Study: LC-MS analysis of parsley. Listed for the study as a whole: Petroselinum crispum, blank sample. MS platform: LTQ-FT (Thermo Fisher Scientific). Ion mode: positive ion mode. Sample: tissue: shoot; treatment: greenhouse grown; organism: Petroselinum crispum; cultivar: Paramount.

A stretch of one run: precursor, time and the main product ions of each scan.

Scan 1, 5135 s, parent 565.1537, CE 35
ms2 <- data.frame(mass_to_charge = c(271.044, 433.081, 546.585, 403.115, 547.361, 529.075, 505.564),
  I = c(1000, 427, 73, 40, 36, 26, 25))

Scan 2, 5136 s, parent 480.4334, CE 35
ms2 <- data.frame(mass_to_charge = c(462.200, 339.304, 419.093, 308.226),
  I = c(1000, 716, 60, 24))

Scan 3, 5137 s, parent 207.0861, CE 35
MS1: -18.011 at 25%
ms2 <- data.frame(mass_to_charge = c(189.041, 151.076, 132.958, 128.970, 144.964, 147.004, 88.908, 177.083, 175.985, 179.047, 110.972, 68.914, 149.006, 175.107, 165.915, 191.964, 82.919, 164.996, 171.075, 123.021, 161.074, 190.995),
  I = c(1000, 775, 430, 318, 284, 271, 187, 174, 135, 101, 83, 71, 60, 57, 41, 36, 32, 27, 26, 24, 23, 22))

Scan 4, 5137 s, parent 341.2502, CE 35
ms2 <- data.frame(mass_to_charge = c(325.256, 307.306, 221.205, 245.224, 263.212, 287.259, 162.998, 177.051, 209.200, 145.142, 301.280, 269.178, 148.987, 249.240, 135.037, 191.126, 175.078, 164.991, 233.257, 207.177, 297.243, 137.119, 203.143, 227.052, 197.142, 161.030, 151.053),
  I = c(1000, 142, 138, 123, 92, 67, 52, 51, 49, 41, 40, 40, 36, 34, 33, 33, 30, 27, 25, 24, 23, 23, 23, 23, 22, 22, 21))

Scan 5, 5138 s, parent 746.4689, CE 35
ms2 <- data.frame(mass_to_charge = c(517.482, 728.203, 577.931, 451.164, 614.167, 729.136, 499.684, 393.068, 349.361, 671.918, 630.130, 491.301, 518.322, 309.250, 550.129, 727.083, 401.429, 661.337, 260.996, 254.282, 555.478, 585.912, 438.443, 709.529, 692.697, 281.209, 714.561, 484.128, 353.174, 411.126, 511.745, 510.221, 490.333, 305.366, 530.060, 586.828),
  I = c(1000, 938, 682, 559, 552, 545, 506, 413, 370, 370, 359, 343, 343, 305, 289, 289, 278, 272, 269, 251, 250, 247, 238, 233, 219, 205, 200, 199, 197, 194, 184, 178, 177, 172, 169, 164))

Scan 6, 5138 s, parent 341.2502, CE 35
ms2 <- data.frame(mass_to_charge = c(325.380, 221.139, 245.183, 263.242, 307.359, 163.068, 177.059, 287.248, 247.120, 207.204, 122.956, 301.132, 269.106, 243.165, 185.142, 282.871, 203.009, 286.317, 165.005, 150.986, 314.364, 175.022, 135.141, 259.043, 209.053, 149.090, 189.141),
  I = c(1000, 141, 69, 61, 60, 56, 53, 46, 44, 32, 28, 28, 27, 26, 25, 25, 25, 24, 24, 23, 23, 23, 22, 22, 22, 20, 20))

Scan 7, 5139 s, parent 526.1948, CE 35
ms2 <- data.frame(mass_to_charge = c(508.306, 482.310, 336.232, 509.374, 309.281, 428.191, 334.720, 442.102, 483.841, 351.097, 421.115, 341.334, 477.576, 394.258, 465.399, 313.169, 181.065, 406.315, 412.728, 468.452, 440.802, 485.014, 392.386, 242.843, 497.421, 476.698, 340.281, 379.200, 466.205, 280.032, 449.391, 437.424, 423.353, 323.267, 293.294, 407.353),
  I = c(1000, 367, 316, 313, 271, 254, 246, 233, 219, 202, 179, 177, 175, 172, 169, 164, 163, 162, 160, 158, 156, 151, 151, 151, 142, 136, 135, 135, 135, 135, 134, 131, 124, 115, 110, 104))

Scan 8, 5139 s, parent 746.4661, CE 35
ms2 <- data.frame(mass_to_charge = c(517.380, 443.898, 628.156, 728.575, 727.960, 279.334, 711.237, 672.314, 499.435, 686.414, 634.251, 625.135, 726.484, 549.406, 689.646, 700.056, 449.305, 448.235, 685.656, 611.104, 311.355, 658.415, 314.674, 524.351, 661.434, 677.698, 406.861, 614.129, 486.470, 546.303, 701.155, 472.361, 355.128, 485.148, 396.259, 480.545),
  I = c(1000, 967, 954, 937, 916, 892, 780, 645, 589, 557, 513, 459, 459, 454, 406, 405, 403, 398, 397, 375, 369, 366, 333, 333, 333, 332, 326, 312, 275, 273, 239, 227, 216, 207, 198, 198))

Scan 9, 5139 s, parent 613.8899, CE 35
ms2 <- data.frame(mass_to_charge = c(595.395, 525.337, 564.015, 553.126, 295.235, 581.737, 539.363, 596.318, 590.002, 418.227, 369.291, 604.705, 566.649, 308.803, 597.030, 578.055, 483.465, 551.634, 283.170, 541.538, 401.722, 351.263, 425.254, 439.171, 341.226, 521.257, 373.194, 442.081, 536.049, 307.071, 393.248, 500.836, 387.345, 523.212, 331.238, 490.469),
  I = c(1000, 389, 355, 303, 286, 276, 264, 225, 210, 199, 191, 186, 185, 175, 172, 171, 167, 163, 159, 159, 159, 158, 157, 154, 141, 140, 131, 125, 120, 119, 118, 116, 115, 106, 102, 94))

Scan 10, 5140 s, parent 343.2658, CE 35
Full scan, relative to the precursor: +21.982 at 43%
ms2 <- data.frame(mass_to_charge = c(325.195, 221.137, 245.165, 263.076, 307.264, 163.084, 177.165, 287.253, 203.165, 123.098, 209.102, 255.153, 145.041, 326.002, 149.087, 286.336, 259.125, 299.101, 191.042, 161.109, 223.207, 120.890),
  I = c(1000, 130, 85, 84, 65, 57, 44, 39, 37, 34, 30, 30, 29, 26, 26, 26, 25, 24, 24, 23, 23, 22))

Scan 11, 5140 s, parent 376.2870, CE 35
ms2 <- data.frame(mass_to_charge = c(358.214, 330.254, 341.182, 320.172, 319.185, 359.215, 334.194, 255.242, 306.070, 300.011, 356.891, 295.207, 299.145, 348.291, 296.011, 191.012, 307.267, 223.186, 276.966, 186.091, 170.920, 302.135, 304.323, 155.170, 317.206, 181.208, 169.168, 212.162, 281.170, 123.101, 263.293, 153.137, 220.234, 300.736, 194.200, 156.834),
  I = c(1000, 731, 685, 567, 530, 435, 356, 343, 224, 222, 206, 181, 180, 163, 149, 147, 136, 134, 129, 119, 99, 89, 89, 83, 76, 76, 73, 71, 70, 70, 70, 63, 63, 57, 57, 51))

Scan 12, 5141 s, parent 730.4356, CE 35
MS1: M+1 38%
ms2 <- data.frame(mass_to_charge = c(533.432, 713.043, 384.267, 712.012, 677.175, 551.416, 695.223, 514.559, 670.284, 528.103, 586.369, 618.318, 271.331, 487.398, 595.690, 471.568, 469.297, 558.440, 685.699, 505.109, 536.392, 424.226, 594.066, 476.371, 464.772, 239.076, 567.489, 323.220, 584.190, 440.497, 642.464, 672.242, 515.177, 648.687, 302.095, 412.085),
  I = c(1000, 465, 233, 231, 201, 187, 172, 150, 146, 125, 123, 117, 117, 105, 104, 97, 90, 89, 86, 80, 78, 69, 67, 65, 63, 63, 62, 56, 55, 54, 54, 54, 52, 51, 51, 48))

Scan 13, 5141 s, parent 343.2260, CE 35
ms2 <- data.frame(mass_to_charge = c(325.255, 324.329, 221.075, 245.082, 263.215, 307.288, 287.293, 163.139, 297.302, 176.902, 247.279, 269.307, 145.098, 165.138, 135.071, 183.143, 207.239, 209.034, 108.938, 160.993, 243.126, 150.980, 265.332, 156.955, 301.285, 121.030),
  I = c(1000, 182, 158, 89, 77, 69, 60, 50, 38, 35, 33, 33, 31, 31, 27, 24, 24, 24, 24, 23, 23, 22, 21, 21, 21, 21))

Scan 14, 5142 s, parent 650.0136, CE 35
ms2 <- data.frame(mass_to_charge = c(631.093, 271.168, 363.409, 593.585, 575.376, 474.857, 589.178, 509.769, 273.313, 604.022, 538.351, 487.415, 632.467, 302.226, 421.288, 505.655, 373.318, 475.581, 327.109, 613.612, 587.431, 504.214, 417.381, 337.337, 631.791, 607.090, 460.457, 614.677, 534.280, 488.654, 322.929, 307.084, 560.949, 591.914, 394.200, 545.386),
  I = c(1000, 602, 565, 423, 378, 367, 246, 235, 221, 206, 198, 186, 176, 169, 166, 163, 162, 161, 159, 147, 140, 140, 139, 139, 133, 133, 126, 126, 119, 118, 118, 116, 114, 113, 111, 109))

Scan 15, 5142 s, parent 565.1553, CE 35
ms2 <- data.frame(mass_to_charge = c(271.050, 433.039, 547.298, 546.420, 403.272),
  I = c(1000, 420, 57, 43, 34))

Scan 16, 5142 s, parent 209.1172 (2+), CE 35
ms2 <- data.frame(mass_to_charge = c(194.023, 168.006, 181.076, 177.052, 191.058),
  I = c(1000, 440, 151, 88, 39))

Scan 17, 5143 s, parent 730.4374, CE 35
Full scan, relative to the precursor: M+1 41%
ms2 <- data.frame(mass_to_charge = c(533.156, 694.171, 694.832, 307.277, 557.544, 712.097, 656.563, 514.373, 352.192, 515.420, 568.374, 600.250, 250.229, 227.072, 398.366, 347.233, 299.227, 396.208, 433.355, 672.468, 708.415, 437.010, 405.277, 721.572, 513.378, 454.975, 331.345, 428.214, 293.241, 385.416, 726.331, 604.806, 689.800, 249.302, 497.441, 444.299),
  I = c(1000, 450, 301, 256, 252, 236, 216, 198, 198, 169, 166, 161, 159, 153, 150, 148, 137, 119, 112, 107, 101, 99, 92, 90, 86, 85, 84, 82, 79, 79, 75, 75, 72, 70, 68, 67))

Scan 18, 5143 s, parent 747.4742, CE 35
ms2 <- data.frame(mass_to_charge = c(729.629, 711.376, 518.490, 536.525, 535.408, 701.399, 355.221, 323.350, 543.099, 482.446, 679.701, 730.741, 387.009, 479.719, 227.745, 709.128, 475.404, 581.246, 574.863, 353.292, 439.300, 453.338, 365.231, 728.852, 689.231, 335.068, 493.437, 251.105, 501.223, 326.325, 703.605, 331.179, 489.456, 320.162, 417.076, 411.375),
  I = c(1000, 796, 654, 626, 563, 546, 477, 435, 426, 341, 332, 316, 289, 285, 258, 254, 241, 239, 232, 232, 201, 195, 183, 167, 165, 160, 157, 145, 143, 140, 140, 130, 129, 116, 114, 114))

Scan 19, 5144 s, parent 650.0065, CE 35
ms2 <- data.frame(mass_to_charge = c(271.090, 631.258, 416.958, 272.086, 603.345, 491.320, 561.438, 475.256, 614.522, 590.054, 593.388, 600.386, 517.210, 389.041, 485.366, 303.136, 519.391, 564.477, 435.375, 325.114, 495.536, 615.503, 406.184, 387.314, 279.271, 419.471, 373.234, 345.310, 589.254, 521.585, 531.509, 565.309, 323.364, 476.278, 427.193, 319.325),
  I = c(1000, 938, 528, 455, 447, 415, 407, 383, 337, 321, 317, 271, 265, 255, 251, 243, 243, 242, 228, 227, 222, 206, 199, 199, 194, 189, 183, 181, 173, 165, 165, 160, 160, 159, 148, 144))

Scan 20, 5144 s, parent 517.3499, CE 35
ms2 <- data.frame(mass_to_charge = c(499.464, 425.347, 407.401, 481.404, 443.432, 192.927, 361.304, 459.517, 249.090, 273.336, 257.209, 271.034, 473.484, 337.249, 461.558, 403.416, 211.144, 471.422, 417.174, 243.295, 307.293),
  I = c(1000, 151, 133, 89, 85, 50, 46, 38, 35, 34, 31, 31, 30, 26, 25, 24, 24, 24, 23, 21, 20))

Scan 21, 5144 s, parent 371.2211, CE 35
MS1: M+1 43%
ms2 <- data.frame(mass_to_charge = c(353.324, 355.249, 230.901, 335.145, 352.324, 254.884, 329.372, 339.122, 281.041, 233.282, 354.211, 325.346, 301.286, 326.043, 165.048, 343.798, 295.182, 327.245, 193.228, 235.071, 334.229, 289.234, 173.103, 159.086, 201.150, 166.141, 131.086, 175.083, 317.334, 253.180, 205.185, 219.773, 297.175, 189.192, 181.108, 176.889),
  I = c(1000, 232, 96, 95, 88, 77, 76, 66, 66, 61, 61, 59, 59, 56, 53, 49, 44, 43, 39, 39, 39, 35, 35, 33, 32, 32, 30, 30, 30, 28, 27, 27, 26, 26, 26, 24))

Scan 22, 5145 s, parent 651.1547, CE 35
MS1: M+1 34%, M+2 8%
ms2 <- data.frame(mass_to_charge = c(271.048, 519.069, 433.147, 565.069, 475.156, 633.002, 403.148),
  I = c(1000, 564, 70, 60, 33, 32, 29))

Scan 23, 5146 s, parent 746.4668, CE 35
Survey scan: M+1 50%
ms2 <- data.frame(mass_to_charge = c(518.285, 535.521, 500.417, 729.087, 543.563, 251.014, 729.963, 416.473, 541.300, 701.049, 517.393, 687.433, 394.994, 396.146, 710.231, 356.230, 467.165, 507.446, 525.443, 453.155, 617.309, 410.922, 255.061, 448.890, 690.645, 427.260, 711.462, 422.932, 549.731, 495.182, 479.047, 661.831, 706.494, 337.246, 662.512, 482.036),
  I = c(1000, 838, 835, 821, 698, 593, 569, 561, 535, 460, 449, 428, 384, 376, 359, 352, 320, 319, 305, 294, 292, 285, 279, 230, 228, 201, 196, 190, 185, 180, 179, 175, 171, 166, 165, 154))

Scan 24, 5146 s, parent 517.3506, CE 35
ms2 <- data.frame(mass_to_charge = c(499.444, 407.274, 425.221, 443.460, 227.140, 389.228, 267.181, 481.220, 273.196, 327.050, 459.405, 375.170, 347.130, 307.372, 251.141, 311.129, 447.440, 271.204, 415.187, 384.941, 463.505, 489.374),
  I = c(1000, 159, 135, 84, 51, 49, 48, 37, 35, 29, 29, 29, 28, 28, 27, 26, 25, 25, 23, 22, 22, 21))

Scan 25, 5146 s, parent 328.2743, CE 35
ms2 <- data.frame(mass_to_charge = c(310.258, 250.217, 214.173, 269.123, 292.253, 300.316, 282.255, 311.295, 96.987, 213.174, 143.119, 95.018),
  I = c(1000, 58, 58, 53, 40, 36, 35, 34, 29, 26, 22, 22))

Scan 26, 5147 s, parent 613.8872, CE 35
ms2 <- data.frame(mass_to_charge = c(595.291, 567.326, 309.056, 539.527, 483.262, 421.217, 313.187, 239.044, 383.222, 351.221, 252.906, 497.551, 295.101, 495.510, 554.490, 393.260, 596.185, 454.233, 311.258, 500.661, 262.976, 553.378, 499.420, 407.468, 516.389, 511.418, 423.129, 442.384, 469.375, 363.033, 493.348, 399.313, 340.847, 577.976, 413.409, 289.259),
  I = c(1000, 369, 340, 314, 292, 227, 218, 196, 196, 190, 187, 175, 172, 154, 152, 147, 146, 142, 140, 135, 135, 129, 125, 125, 124, 108, 107, 104, 102, 102, 95, 93, 93, 89, 83, 81))

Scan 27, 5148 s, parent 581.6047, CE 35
ms2 <- data.frame(mass_to_charge = c(563.453, 377.379, 521.454, 493.514, 421.477, 449.333, 335.254, 536.452, 507.655, 481.286, 287.344, 379.427, 489.736, 537.192, 275.253, 256.928, 351.132, 437.356, 235.244, 545.190, 523.326, 407.489, 417.147, 533.429, 413.322, 423.261, 403.371, 477.238, 331.156, 341.397, 390.280, 453.262, 539.719, 389.147, 393.154, 446.389),
  I = c(1000, 426, 407, 381, 260, 260, 234, 232, 212, 207, 200, 159, 129, 129, 126, 120, 113, 110, 109, 108, 103, 97, 94, 93, 92, 85, 85, 79, 76, 74, 73, 73, 73, 73, 71, 71))

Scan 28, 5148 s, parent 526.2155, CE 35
ms2 <- data.frame(mass_to_charge = c(509.139, 517.327, 508.403, 494.900, 395.162, 466.475, 494.037, 422.246, 390.400, 408.152, 311.336, 252.298, 480.486, 437.200, 507.321, 483.159, 337.003, 212.201, 438.339, 261.211, 377.174, 452.742, 277.260, 184.990, 468.434, 234.934, 358.151, 349.421, 221.160, 440.921, 344.107, 270.745, 472.388, 391.421, 443.774, 354.026),
  I = c(1000, 882, 653, 600, 447, 442, 435, 429, 419, 413, 405, 368, 342, 338, 336, 302, 267, 253, 251, 229, 214, 197, 194, 178, 177, 174, 174, 170, 164, 152, 151, 148, 139, 136, 136, 128))

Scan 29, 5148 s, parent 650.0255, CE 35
ms2 <- data.frame(mass_to_charge = c(631.548, 270.940, 537.507, 589.690, 630.868, 433.220, 272.134, 593.418, 613.292, 591.477, 475.395, 549.281, 577.039, 632.322, 618.222, 529.400, 547.493, 476.482, 600.704, 583.794, 349.267, 487.472, 449.058, 239.117, 533.256, 308.261, 457.274, 451.013, 407.496, 269.233, 464.417, 482.813, 403.334, 333.208, 545.301, 211.193),
  I = c(1000, 562, 279, 276, 252, 246, 185, 179, 167, 162, 147, 144, 140, 128, 123, 122, 122, 120, 113, 110, 108, 107, 106, 101, 93, 92, 89, 76, 76, 74, 70, 69, 67, 67, 67, 64))

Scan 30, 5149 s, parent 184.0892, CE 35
ms2 <- data.frame(mass_to_charge = c(166.062, 148.045, 130.029, 155.894, 141.979, 139.950, 142.890, 167.914, 169.108, 112.123, 102.110),
  I = c(1000, 366, 114, 50, 28, 28, 26, 23, 22, 22, 21))

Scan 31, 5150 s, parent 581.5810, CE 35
ms2 <- data.frame(mass_to_charge = c(563.209, 521.239, 493.320, 275.081, 537.358, 278.920, 433.239, 534.901, 437.182, 271.069, 309.184, 507.319, 425.200, 545.577, 337.330, 523.338, 475.166, 351.235, 389.306, 449.169, 286.884, 191.118, 564.389, 327.167, 489.446, 497.370, 393.323, 473.249, 501.516, 465.199, 519.334, 281.019, 206.117, 331.348, 538.374, 285.117),
  I = c(1000, 292, 195, 185, 173, 163, 155, 153, 148, 142, 142, 141, 135, 135, 122, 117, 113, 113, 108, 108, 102, 101, 95, 91, 90, 89, 86, 85, 84, 79, 77, 75, 74, 72, 72, 69))

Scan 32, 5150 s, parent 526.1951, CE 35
ms2 <- data.frame(mass_to_charge = c(508.203, 507.284, 462.361, 509.062, 489.993, 326.215, 460.442, 420.277, 478.919, 308.233, 466.262, 482.579, 480.237, 473.569, 324.265, 309.857, 296.204, 333.241, 292.136, 454.077, 350.990, 311.220, 403.296, 423.375, 467.705, 325.098, 451.426, 363.390, 309.129, 490.824, 491.495, 379.072, 452.130, 361.221, 449.511, 207.127),
  I = c(1000, 528, 434, 394, 368, 355, 350, 331, 324, 323, 271, 264, 254, 248, 224, 209, 208, 202, 195, 193, 185, 183, 180, 173, 173, 172, 163, 159, 158, 156, 153, 148, 148, 131, 131, 105))

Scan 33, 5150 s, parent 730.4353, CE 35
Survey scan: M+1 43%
ms2 <- data.frame(mass_to_charge = c(534.015, 713.538, 535.174, 712.800, 685.572, 676.725, 583.584, 585.661, 635.603, 672.902, 647.501, 580.182, 701.299, 641.689, 651.576, 599.128, 516.467, 439.459, 315.349, 465.400, 619.442, 441.022, 369.186, 695.678, 610.772, 690.072, 325.154, 615.373, 437.229, 696.796, 239.186, 594.851, 703.148, 591.360, 213.169, 601.364),
  I = c(1000, 824, 292, 248, 239, 233, 218, 213, 190, 188, 185, 166, 142, 141, 139, 130, 129, 125, 123, 123, 121, 117, 113, 112, 111, 111, 110, 102, 101, 96, 94, 94, 94, 91, 87, 87))

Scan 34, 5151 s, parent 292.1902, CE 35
ms2 <- data.frame(mass_to_charge = c(274.225, 257.128, 246.209, 250.217, 275.229, 264.282, 248.281, 204.041, 109.955, 150.085, 153.161, 251.109, 283.262, 228.116, 120.099, 222.225, 277.112, 260.231, 232.202, 123.916, 220.278, 112.924, 165.155, 166.049, 233.074, 176.014, 202.204, 192.959, 137.934, 196.245, 242.793, 99.019, 249.032, 169.182, 223.954, 187.025),
  I = c(1000, 292, 233, 224, 224, 221, 179, 98, 94, 91, 84, 76, 74, 72, 68, 65, 65, 63, 62, 61, 61, 47, 43, 42, 41, 40, 39, 37, 36, 36, 36, 34, 34, 33, 33, 32))

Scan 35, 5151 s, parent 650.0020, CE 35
ms2 <- data.frame(mass_to_charge = c(631.489, 271.208, 593.406, 613.163, 461.346, 379.297, 531.379, 606.445, 305.027, 589.608, 603.370, 632.324, 384.322, 236.265, 570.868, 558.574, 308.356, 237.053, 559.480, 564.010, 590.545, 480.196, 618.475, 614.889, 501.223, 517.344, 585.645, 369.324, 458.907, 619.197, 349.401, 276.853, 575.425, 489.365, 232.273, 213.164),
  I = c(1000, 527, 333, 298, 297, 234, 230, 202, 201, 188, 177, 166, 165, 163, 154, 148, 144, 138, 136, 135, 133, 130, 127, 125, 122, 119, 111, 111, 111, 109, 100, 98, 95, 92, 87, 86))

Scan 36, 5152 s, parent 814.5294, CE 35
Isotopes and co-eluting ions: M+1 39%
ms2 <- data.frame(mass_to_charge = c(796.506, 632.003, 425.139, 517.407, 743.379, 600.305, 608.395, 653.961, 652.377, 778.361, 684.397, 482.379, 648.440, 349.290, 789.094, 683.583, 430.350, 747.033, 722.763, 717.581, 501.342, 724.631, 512.373, 537.982, 469.391, 729.085, 524.378, 677.624, 634.417, 513.230, 429.430, 751.212, 479.209, 445.374),
  I = c(1000, 758, 556, 478, 471, 441, 438, 410, 367, 348, 327, 326, 295, 285, 264, 250, 226, 198, 164, 162, 157, 135, 125, 118, 116, 115, 114, 104, 104, 96, 95, 94, 83, 73))

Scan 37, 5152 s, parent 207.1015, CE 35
ms2 <- data.frame(mass_to_charge = c(176.048, 175.072, 192.094, 177.114, 189.043, 151.074, 179.119, 146.933, 133.106, 128.918, 144.942),
  I = c(1000, 166, 158, 156, 96, 88, 86, 48, 34, 30, 23))

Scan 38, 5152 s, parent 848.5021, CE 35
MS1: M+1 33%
ms2 <- data.frame(mass_to_charge = c(816.472, 633.293, 830.276, 475.233, 489.333, 560.404, 471.466, 750.344, 585.191, 804.471, 553.161, 583.546, 690.747, 654.347, 799.544, 478.441, 479.484, 748.124, 345.267, 409.227, 417.157, 653.465, 590.725, 615.282, 281.263, 534.477, 511.281, 632.294, 746.743, 581.345, 628.324, 556.109, 677.023, 790.710, 812.331, 686.502),
  I = c(1000, 346, 307, 298, 247, 215, 202, 176, 165, 156, 146, 140, 132, 121, 120, 117, 113, 108, 102, 92, 91, 91, 89, 86, 75, 75, 75, 70, 67, 65, 59, 54, 54, 48, 44, 43))

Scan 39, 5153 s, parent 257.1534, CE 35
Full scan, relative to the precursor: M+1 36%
ms2 <- data.frame(mass_to_charge = c(171.998, 131.065, 141.100, 169.095, 158.995, 155.069, 145.016, 173.148, 239.162, 116.924, 105.082, 187.065, 229.111, 129.065, 161.023, 183.111, 211.146, 201.135, 133.136, 147.101, 143.054, 186.062, 157.147, 197.161, 90.986, 135.000, 114.975, 123.029, 175.021, 240.047, 95.004, 165.180, 151.017, 153.129, 179.104, 109.006),
  I = c(1000, 689, 679, 661, 619, 602, 547, 517, 496, 410, 397, 392, 345, 269, 267, 233, 165, 159, 154, 139, 131, 128, 122, 107, 106, 105, 87, 85, 83, 78, 70, 66, 61, 60, 59, 59))

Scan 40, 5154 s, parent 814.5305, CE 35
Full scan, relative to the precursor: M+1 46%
ms2 <- data.frame(mass_to_charge = c(448.414, 712.860, 641.489, 628.396, 781.981, 652.606, 547.279, 695.689, 714.054, 771.027, 755.545, 770.306, 505.173, 633.379, 449.156, 778.240, 424.375, 795.764, 423.363, 238.939, 719.093, 480.440, 676.789, 682.303, 666.547, 519.165, 282.063, 600.345, 452.322, 796.673, 591.261, 626.096, 700.629, 523.422),
  I = c(1000, 999, 962, 938, 893, 754, 752, 748, 744, 627, 625, 613, 567, 531, 515, 490, 490, 472, 447, 394, 382, 354, 353, 335, 327, 305, 300, 292, 283, 273, 262, 252, 245, 191))
